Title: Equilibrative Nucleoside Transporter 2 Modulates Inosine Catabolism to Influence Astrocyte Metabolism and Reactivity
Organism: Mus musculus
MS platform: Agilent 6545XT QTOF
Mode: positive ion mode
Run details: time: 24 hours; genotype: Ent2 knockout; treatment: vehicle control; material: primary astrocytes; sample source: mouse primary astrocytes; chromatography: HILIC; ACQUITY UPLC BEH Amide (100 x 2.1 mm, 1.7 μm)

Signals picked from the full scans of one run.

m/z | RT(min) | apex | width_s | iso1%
434.261 | 6.69 | 5.9e2 | 10 | -
112.076 | 6.69 | 3.6e2 | 38 | -
429.239 | 6.69 | 2.9e2 | 4 | -
123.055 | 6.69 | 2.8e2 | 7 | -
154.085 | 6.69 | 2.7e2 | 4 | -
128.070 | 6.70 | 3.4e2 | 5 | -
143.154 | 6.70 | 3.0e2 | 5 | -
160.901 | 6.71 | 1.1e3 | 115 | -
427.377 | 6.73 | 3.4e2 | 10 | -
55.054 | 6.74 | 8.0e2 | 9 | -
425.361 | 6.74 | 3.4e2 | 4 | -
101.060 | 6.76 | 3.6e2 | 16 | -
164.929 | 6.76 | 3.5e2 | 9 | -
196.877 | 6.76 | 3.4e2 | 21 | -
96.080 | 6.77 | 6.5e2 | 215 | -
183.108 | 6.77 | 3.2e2 | 4 | -
95.060 | 6.78 | 3.2e2 | 5 | -
174.077 | 6.78 | 3.1e2 | 5 | -
195.122 | 6.78 | 2.8e2 | 6 | -
157.169 | 6.79 | 2.7e2 | 4 | -
113.115 | 6.79 | 3.4e2 | 9 | -
99.099 | 6.79 | 2.9e2 | 3 | -
230.132 | 6.80 | 4.5e2 | 21 | -
128.070 | 6.80 | 4.1e2 | 39 | -
137.097 | 6.80 | 3.2e2 | 3 | -
124.086 | 6.80 | 3.1e2 | 4 | -
121.040 | 6.82 | 3.0e2 | 11 | -
227.186 | 6.83 | 3.6e2 | 22 | -
203.223 | 6.84 | 1.1e3 | 63 | -
142.032 | 6.84 | 7.8e2 | 14 | -
200.094 | 6.84 | 7.6e2 | 32 | -
250.987 | 6.84 | 3.0e2 | 4 | -
100.076 | 6.84 | 1.1e3 | 7 | -
263.171 | 6.84 | 6.0e2 | 22 | -
117.103 | 6.85 | 9.9e2 | 7 | -
244.147 | 6.85 | 6.7e2 | 20 | -
123.055 | 6.85 | 3.0e2 | 5 | -
153.138 | 6.86 | 3.8e2 | 30 | -
291.184 | 6.86 | 3.6e2 | 16 | -
310.187 | 6.86 | 2.6e2 | 4 | -
325.160 | 6.89 | 4.4e2 | 6 | -
79.054 | 6.89 | 3.6e2 | 30 | -
251.982 | 6.89 | 2.8e2 | 4 | -
122.096 | 6.90 | 4.6e2 | 109 | -
130.142 | 6.91 | 4.5e2 | 106 | -
262.128 | 6.91 | 3.0e2 | 3 | -
143.154 | 6.93 | 4.3e2 | 20 | -
84.045 | 6.94 | 5.0e2 | 35 | -
157.169 | 6.94 | 3.2e2 | 3 | -
195.123 | 6.94 | 3.1e2 | 3 | -
113.115 | 6.95 | 3.1e2 | 4 | -
124.076 | 6.96 | 4.4e2 | 23 | -
187.144 | 6.97 | 6.8e2 | 9 | -
121.101 | 6.97 | 5.8e2 | 28 | -
164.929 | 6.97 | 3.6e2 | 6 | -
109.064 | 6.98 | 5.6e2 | 17 | -
108.080 | 6.98 | 3.0e2 | 4 | -
153.138 | 6.99 | 3.8e2 | 5 | -
115.076 | 6.99 | 4.1e2 | 17 | -
128.126 | 6.99 | 3.3e2 | 8 | -
216.226 | 7.00 | 9.7e2 | 158 | -
142.142 | 7.01 | 4.2e2 | 12 | -
212.095 | 7.01 | 2.8e2 | 8 | -
111.044 | 7.01 | 2.8e2 | 5 | -
99.099 | 7.02 | 4.1e2 | 22 | -
132.076 | 7.04 | 4.3e2 | 26 | -
125.071 | 7.04 | 3.8e2 | 13 | -
119.087 | 7.05 | 3.7e2 | 21 | -
375.098 | 7.06 | 4.0e2 | 16 | -
182.081 | 7.06 | 3.0e2 | 6 | -
790.065 | 7.07 | 4.2e2 | 4 | -
725.005 | 7.07 | 3.7e2 | 3 | 135
251.982 | 7.07 | 3.1e2 | 4 | -
110.096 | 7.08 | 7.0e2 | 133 | -
790.162 | 7.09 | 3.4e2 | 4 | -
437.302 | 7.09 | 2.6e2 | 6 | -
274.212 | 7.09 | 2.8e2 | 2 | -
195.122 | 7.09 | 2.7e2 | 11 | -
123.055 | 7.10 | 3.4e2 | 7 | -
463.317 | 7.12 | 2.8e2 | 4 | -
158.118 | 7.13 | 5.4e2 | 6 | -
111.080 | 7.14 | 5.8e2 | 6 | -
237.194 | 7.14 | 2.7e2 | 3 | -
239.114 | 7.14 | 5.0e2 | 11 | -
107.086 | 7.15 | 3.8e2 | 20 | -
111.044 | 7.15 | 2.8e2 | 5 | -
138.066 | 7.16 | 5.9e2 | 101 | -
176.875 | 7.16 | 3.1e2 | 4 | -
157.169 | 7.16 | 2.8e2 | 4 | -
212.095 | 7.17 | 3.0e2 | 5 | -
789.973 | 7.18 | 4.9e2 | 14 | -
153.138 | 7.18 | 4.1e2 | 34 | -
137.097 | 7.18 | 3.0e2 | 6 | -
103.086 | 7.19 | 5.3e2 | 69 | -
142.142 | 7.19 | 3.4e2 | 4 | -
79.054 | 7.20 | 4.0e2 | 29 | -
218.185 | 7.20 | 3.2e2 | 7 | -
726.794 | 7.21 | 4.9e2 | 4 | -
1016.708 | 7.22 | 3.3e2 | 2 | -
155.107 | 7.22 | 2.9e2 | 5 | -
847.258 | 7.23 | 5.1e2 | 3 | 95
847.091 | 7.23 | 4.5e2 | 3 | 114
108.081 | 7.23 | 2.9e2 | 5 | -
726.651 | 7.24 | 9.0e2 | 3 | -
726.222 | 7.24 | 6.4e2 | 4 | -
635.823 | 7.24 | 3.4e2 | 3 | -
726.507 | 7.24 | 1.0e3 | 4 | -
726.365 | 7.24 | 8.8e2 | 4 | -
111.080 | 7.24 | 5.7e2 | 8 | -
375.098 | 7.25 | 3.3e2 | 23 | -
143.154 | 7.25 | 3.1e2 | 5 | -
176.875 | 7.25 | 2.9e2 | 4 | -
437.302 | 7.25 | 2.8e2 | 4 | -
109.065 | 7.26 | 4.0e2 | 5 | -
101.060 | 7.26 | 3.7e2 | 31 | -
790.066 | 7.26 | 3.3e2 | 15 | -
427.376 | 7.26 | 2.7e2 | 4 | -
250.987 | 7.27 | 3.5e2 | 23 | -
153.091 | 7.29 | 4.1e2 | 21 | -
359.124 | 7.29 | 3.3e2 | 19 | -
232.165 | 7.30 | 3.5e2 | 4 | -
243.158 | 7.30 | 2.6e2 | 3 | -
115.123 | 7.31 | 1.6e3 | 87 | -
195.122 | 7.31 | 2.7e2 | 3 | -
132.077 | 7.32 | 3.9e2 | 17 | -
128.126 | 7.32 | 2.8e2 | 5 | -
124.076 | 7.33 | 3.5e2 | 11 | -
125.071 | 7.33 | 3.2e2 | 10 | -
186.112 | 7.33 | 2.6e2 | 4 | -
121.040 | 7.34 | 3.5e2 | 7 | -
108.080 | 7.34 | 3.0e2 | 7 | -
124.086 | 7.34 | 2.6e2 | 11 | -
99.099 | 7.34 | 3.0e2 | 3 | -
123.056 | 7.34 | 2.6e2 | 3 | -
251.982 | 7.35 | 3.0e2 | 4 | -
182.081 | 7.35 | 2.7e2 | 10 | -
155.070 | 7.36 | 4.1e2 | 5 | -
421.328 | 7.36 | 3.4e2 | 30 | -
115.076 | 7.36 | 2.9e2 | 6 | -
427.377 | 7.37 | 2.9e2 | 5 | -
164.929 | 7.38 | 2.4e2 | 5 | -
156.139 | 7.39 | 3.7e2 | 6 | -
299.207 | 7.39 | 6.3e2 | 10 | -
94.065 | 7.39 | 2.8e2 | 4 | -
105.954 | 7.42 | 3.5e2 | 6 | -
112.076 | 7.43 | 3.8e2 | 13 | -
115.076 | 7.43 | 3.3e2 | 3 | -
109.065 | 7.44 | 4.6e2 | 9 | -
183.102 | 7.44 | 2.7e2 | 3 | -
823.427 | 7.44 | 4.3e2 | 4 | 157
706.084 | 7.45 | 9.3e2 | 4 | -
706.225 | 7.45 | 6.6e2 | 6 | -
823.595 | 7.45 | 5.9e2 | 3 | 83
988.111 | 7.45 | 4.7e2 | 3 | -
425.362 | 7.45 | 3.3e2 | 31 | -
618.074 | 7.46 | 1.0e3 | 3 | -
617.949 | 7.46 | 9.0e2 | 4 | -
706.369 | 7.46 | 6.3e2 | 3 | -
705.941 | 7.46 | 4.8e2 | 4 | -
706.511 | 7.46 | 4.7e2 | 2 | -
988.311 | 7.46 | 3.7e2 | 2 | -
99.099 | 7.46 | 2.7e2 | 5 | -
617.823 | 7.47 | 6.6e2 | 3 | 73
195.122 | 7.49 | 3.7e2 | 11 | -
107.086 | 7.49 | 3.1e2 | 4 | -
152.070 | 7.50 | 4.3e2 | 7 | -
180.904 | 7.50 | 3.0e2 | 3 | -
139.075 | 7.51 | 5.1e2 | 110 | -
364.203 | 7.53 | 3.0e2 | 3 | -
164.929 | 7.53 | 2.7e2 | 3 | -
250.987 | 7.54 | 3.5e2 | 12 | -
437.097 | 7.55 | 5.7e2 | 23 | -
84.045 | 7.55 | 3.4e2 | 6 | -
128.070 | 7.56 | 3.2e2 | 10 | -
104.071 | 7.57 | 9.7e2 | 45 | -
482.270 | 7.57 | 9.3e2 | 8 | -
124.076 | 7.57 | 3.7e2 | 4 | -
159.168 | 7.58 | 8.8e2 | 66 | -
155.070 | 7.58 | 3.6e2 | 8 | -
421.328 | 7.58 | 3.5e2 | 7 | -
427.377 | 7.58 | 3.2e2 | 6 | -
111.080 | 7.59 | 5.3e2 | 55 | -
115.076 | 7.59 | 3.2e2 | 10 | -
123.117 | 7.59 | 2.4e2 | 3 | -
626.814 | 7.61 | 5.4e2 | 5 | -
1001.096 | 7.62 | 1.5e3 | 3 | 95
721.217 | 7.62 | 1.4e3 | 4 | -
736.214 | 7.62 | 1.1e3 | 3 | -
724.790 | 7.62 | 8.3e2 | 3 | -
724.647 | 7.62 | 7.7e2 | 4 | -
1005.494 | 7.62 | 6.0e2 | 3 | -
844.749 | 7.62 | 5.9e2 | 3 | 112
624.567 | 7.62 | 5.0e2 | 4 | -
1009.694 | 7.62 | 5.0e2 | 2 | -
1009.499 | 7.62 | 4.7e2 | 2 | -
1008.896 | 7.62 | 3.8e2 | 2 | -
870.086 | 7.62 | 3.7e2 | 2 | -
721.075 | 7.63 | 1.6e3 | 3 | -
1241.376 | 7.63 | 1.5e3 | 3 | 126
841.085 | 7.63 | 1.4e3 | 3 | 52
624.318 | 7.63 | 1.3e3 | 5 | -
721.361 | 7.63 | 1.3e3 | 4 | -
1001.496 | 7.63 | 1.3e3 | 3 | 89
713.504 | 7.63 | 1.2e3 | 4 | -
858.749 | 7.63 | 1.2e3 | 3 | -
834.414 | 7.63 | 1.1e3 | 3 | 52
736.070 | 7.63 | 1.1e3 | 3 | -
623.941 | 7.63 | 1.1e3 | 5 | 81
715.357 | 7.63 | 1.1e3 | 3 | 55
735.928 | 7.63 | 1.1e3 | 3 | -
1029.893 | 7.63 | 1.1e3 | 3 | -
621.945 | 7.63 | 1.0e3 | 3 | -
721.503 | 7.63 | 1.0e3 | 4 | -
841.419 | 7.63 | 1.0e3 | 3 | -
1030.094 | 7.63 | 9.9e2 | 3 | -
831.417 | 7.63 | 9.7e2 | 3 | -
715.788 | 7.63 | 9.6e2 | 3 | -
712.788 | 7.63 | 8.8e2 | 5 | 61
834.245 | 7.63 | 8.6e2 | 3 | 100
1005.696 | 7.63 | 8.4e2 | 3 | -
1029.693 | 7.63 | 8.0e2 | 3 | 62
713.648 | 7.63 | 8.0e2 | 4 | -
840.918 | 7.63 | 8.0e2 | 3 | 151
1030.294 | 7.63 | 7.8e2 | 3 | -
724.932 | 7.63 | 7.5e2 | 3 | -
859.081 | 7.63 | 7.2e2 | 3 | -
1014.297 | 7.63 | 7.0e2 | 3 | -
724.503 | 7.63 | 6.9e2 | 3 | -
1030.495 | 7.63 | 6.6e2 | 2 | -
1005.895 | 7.63 | 6.4e2 | 3 | -
715.932 | 7.63 | 6.3e2 | 3 | -
1005.296 | 7.63 | 6.0e2 | 3 | -
1013.498 | 7.63 | 5.4e2 | 3 | 90
1009.298 | 7.63 | 5.4e2 | 2 | -
1014.697 | 7.63 | 5.3e2 | 2 | -
1009.099 | 7.63 | 5.3e2 | 2 | -
1247.121 | 7.63 | 5.3e2 | 3 | -
1034.894 | 7.63 | 5.3e2 | 2 | -
718.499 | 7.63 | 5.3e2 | 2 | -
730.794 | 7.63 | 5.1e2 | 3 | -
1241.125 | 7.63 | 5.1e2 | 3 | -
858.081 | 7.63 | 5.1e2 | 2 | -
1013.297 | 7.63 | 5.0e2 | 2 | -
1034.693 | 7.63 | 5.0e2 | 2 | -
1000.693 | 7.63 | 4.9e2 | 3 | -
739.643 | 7.63 | 4.9e2 | 2 | -
838.249 | 7.63 | 4.9e2 | 3 | -
841.751 | 7.63 | 4.8e2 | 2 | -
1247.371 | 7.63 | 4.8e2 | 2 | -
862.915 | 7.63 | 4.7e2 | 2 | -
871.409 | 7.63 | 4.7e2 | 2 | -
855.245 | 7.63 | 4.6e2 | 2 | -
727.224 | 7.63 | 4.5e2 | 2 | -
1006.097 | 7.63 | 4.3e2 | 3 | -
718.356 | 7.63 | 4.3e2 | 2 | -
727.079 | 7.63 | 4.1e2 | 3 | -
838.415 | 7.63 | 4.0e2 | 3 | -
721.787 | 7.63 | 3.8e2 | 2 | -
739.499 | 7.63 | 3.1e2 | 2 | -
391.284 | 7.63 | 3.0e2 | 16 | -
724.216 | 7.63 | 3.0e2 | 3 | -
1242.128 | 7.64 | 1.5e3 | 3 | -
720.931 | 7.64 | 1.3e3 | 3 | -
858.247 | 7.64 | 1.2e3 | 3 | 126
1001.695 | 7.64 | 1.2e3 | 3 | 72
1000.894 | 7.64 | 1.1e3 | 3 | 99
735.785 | 7.64 | 9.3e2 | 3 | -
715.500 | 7.64 | 7.7e2 | 3 | 64
715.214 | 7.64 | 6.6e2 | 4 | -
862.582 | 7.64 | 6.6e2 | 2 | -
834.747 | 7.64 | 5.9e2 | 3 | 55
1014.099 | 7.64 | 5.9e2 | 3 | -
721.646 | 7.64 | 5.8e2 | 3 | -
725.075 | 7.64 | 5.7e2 | 2 | -
840.752 | 7.64 | 4.4e2 | 2 | -
1013.898 | 7.64 | 4.3e2 | 3 | -
724.361 | 7.64 | 4.3e2 | 4 | -
835.086 | 7.64 | 4.2e2 | 3 | 116
862.415 | 7.64 | 4.0e2 | 2 | 158
235.060 | 7.64 | 3.5e2 | 11 | -
844.915 | 7.64 | 3.5e2 | 3 | 220
1034.491 | 7.64 | 3.5e2 | 2 | -
725.215 | 7.64 | 3.4e2 | 2 | -
425.362 | 7.64 | 3.3e2 | 9 | -
1045.690 | 7.64 | 3.1e2 | 3 | -
857.270 | 7.64 | 2.8e2 | 5 | -
413.265 | 7.64 | 2.6e2 | 5 | -
845.586 | 7.64 | 7.8e2 | 2 | -
715.643 | 7.64 | 6.4e2 | 4 | -
626.940 | 7.64 | 5.5e2 | 3 | -
736.358 | 7.64 | 5.0e2 | 3 | -
623.816 | 7.64 | 5.0e2 | 4 | -
1013.696 | 7.64 | 4.8e2 | 3 | -
205.035 | 7.64 | 4.6e2 | 47 | -
730.940 | 7.64 | 3.7e2 | 2 | -
747.066 | 7.64 | 3.3e2 | 3 | -
736.499 | 7.64 | 2.8e2 | 3 | -
716.218 | 7.65 | 7.1e2 | 4 | -
716.074 | 7.65 | 7.0e2 | 5 | -
716.645 | 7.65 | 5.1e2 | 4 | -
552.505 | 7.65 | 4.0e2 | 3 | -
857.573 | 7.65 | 3.3e2 | 4 | -
714.725 | 7.66 | 3.0e2 | 2 | -
1071.707 | 7.66 | 2.6e2 | 3 | -
714.647 | 7.67 | 3.5e2 | 5 | -
144.102 | 7.67 | 3.1e2 | 5 | -
73.085 | 7.68 | 3.9e2 | 7 | -
79.054 | 7.68 | 3.2e2 | 5 | -
125.071 | 7.69 | 4.3e2 | 23 | -
111.044 | 7.69 | 3.5e2 | 6 | -
153.138 | 7.69 | 4.0e2 | 13 | -
251.981 | 7.71 | 2.8e2 | 3 | -
55.054 | 7.72 | 4.3e2 | 63 | -
105.954 | 7.72 | 3.6e2 | 2 | -
206.653 | 7.73 | 5.6e2 | 12 | -
228.226 | 7.73 | 1.5e3 | 209 | -
712.363 | 7.73 | 1.0e3 | 4 | -
152.070 | 7.73 | 3.8e2 | 3 | -
711.933 | 7.73 | 2.9e2 | 4 | -
183.101 | 7.73 | 2.8e2 | 3 | -
246.181 | 7.74 | 1.5e3 | 7 | -
712.219 | 7.74 | 1.3e3 | 4 | -
623.445 | 7.74 | 4.5e2 | 3 | -
830.588 | 7.74 | 3.9e2 | 3 | 125
124.085 | 7.74 | 3.6e2 | 4 | -
712.075 | 7.75 | 7.0e2 | 4 | -
830.755 | 7.75 | 5.7e2 | 3 | 93
712.650 | 7.75 | 5.6e2 | 2 | -
623.569 | 7.75 | 3.7e2 | 2 | -
712.792 | 7.75 | 2.9e2 | 3 | -
132.077 | 7.75 | 2.9e2 | 6 | -
712.506 | 7.76 | 9.5e2 | 4 | -
127.075 | 7.76 | 4.7e2 | 21 | -
129.102 | 7.76 | 4.4e2 | 43 | -
182.081 | 7.76 | 3.0e2 | 3 | -
427.377 | 7.76 | 2.7e2 | 8 | -
109.064 | 7.77 | 4.9e2 | 24 | -
225.131 | 7.78 | 6.6e2 | 240 | -
250.987 | 7.78 | 4.1e2 | 13 | -
108.080 | 7.78 | 3.2e2 | 6 | -
121.064 | 7.78 | 3.1e2 | 4 | -
143.154 | 7.78 | 2.6e2 | 3 | -
115.076 | 7.80 | 3.4e2 | 9 | -
121.040 | 7.80 | 3.1e2 | 15 | -
152.070 | 7.80 | 3.1e2 | 7 | -
857.269 | 7.81 | 5.1e2 | 5 | -
122.096 | 7.81 | 4.9e2 | 61 | -
79.054 | 7.81 | 4.4e2 | 48 | -
955.072 | 7.81 | 3.3e2 | 3 | -
195.138 | 7.81 | 2.6e2 | 11 | -
112.076 | 7.82 | 3.9e2 | 5 | -
137.097 | 7.83 | 3.0e2 | 5 | -
195.122 | 7.84 | 2.7e2 | 3 | -
124.076 | 7.86 | 4.3e2 | 8 | -
156.139 | 7.86 | 4.0e2 | 13 | -
101.060 | 7.86 | 3.6e2 | 33 | -
95.060 | 7.87 | 3.1e2 | 5 | -
121.101 | 7.88 | 4.7e2 | 40 | -
116.071 | 7.88 | 3.9e2 | 21 | -
425.362 | 7.88 | 3.1e2 | 4 | -
105.954 | 7.90 | 3.4e2 | 8 | -
251.982 | 7.91 | 2.8e2 | 9 | -
136.062 | 7.92 | 5.5e2 | 88 | -
182.082 | 7.92 | 2.8e2 | 10 | -
73.085 | 7.93 | 3.9e2 | 29 | -
137.097 | 7.95 | 3.6e2 | 3 | -
123.117 | 7.95 | 3.0e2 | 6 | -
195.122 | 7.96 | 3.3e2 | 6 | -
859.669 | 7.98 | 3.0e2 | 3 | -
714.392 | 7.98 | 4.4e2 | 4 | -
111.044 | 7.99 | 3.3e2 | 5 | -
251.981 | 8.01 | 2.3e2 | 3 | -
156.139 | 8.02 | 4.0e2 | 7 | -
105.954 | 8.02 | 2.7e2 | 4 | -
413.264 | 8.02 | 2.5e2 | 3 | -
427.377 | 8.03 | 2.6e2 | 4 | -
128.070 | 8.03 | 3.5e2 | 20 | -
147.169 | 8.03 | 3.2e2 | 10 | -
1074.457 | 8.04 | 3.8e2 | 4 | -
779.247 | 8.05 | 6.4e2 | 15 | -
780.067 | 8.05 | 5.9e2 | 14 | -
659.747 | 8.05 | 4.5e2 | 9 | -
716.558 | 8.05 | 4.2e2 | 8 | -
956.849 | 8.05 | 3.2e2 | 5 | -
235.060 | 8.05 | 2.8e2 | 6 | -
954.964 | 8.06 | 8.8e2 | 20 | -
1071.460 | 8.06 | 8.7e2 | 21 | -
781.427 | 8.06 | 7.2e2 | 11 | -
857.170 | 8.06 | 6.3e2 | 24 | -
857.072 | 8.06 | 4.3e2 | 4 | -
1072.086 | 8.06 | 3.2e2 | 5 | -
714.977 | 8.07 | 7.2e2 | 19 | -
129.102 | 8.07 | 4.3e2 | 14 | -
859.468 | 8.07 | 3.7e2 | 7 | -
659.903 | 8.07 | 3.5e2 | 4 | -
957.298 | 8.07 | 3.2e2 | 4 | -
714.644 | 8.08 | 1.4e3 | 19 | -
781.608 | 8.08 | 7.5e2 | 15 | -
781.790 | 8.08 | 5.3e2 | 24 | -
1071.210 | 8.08 | 4.4e2 | 25 | -
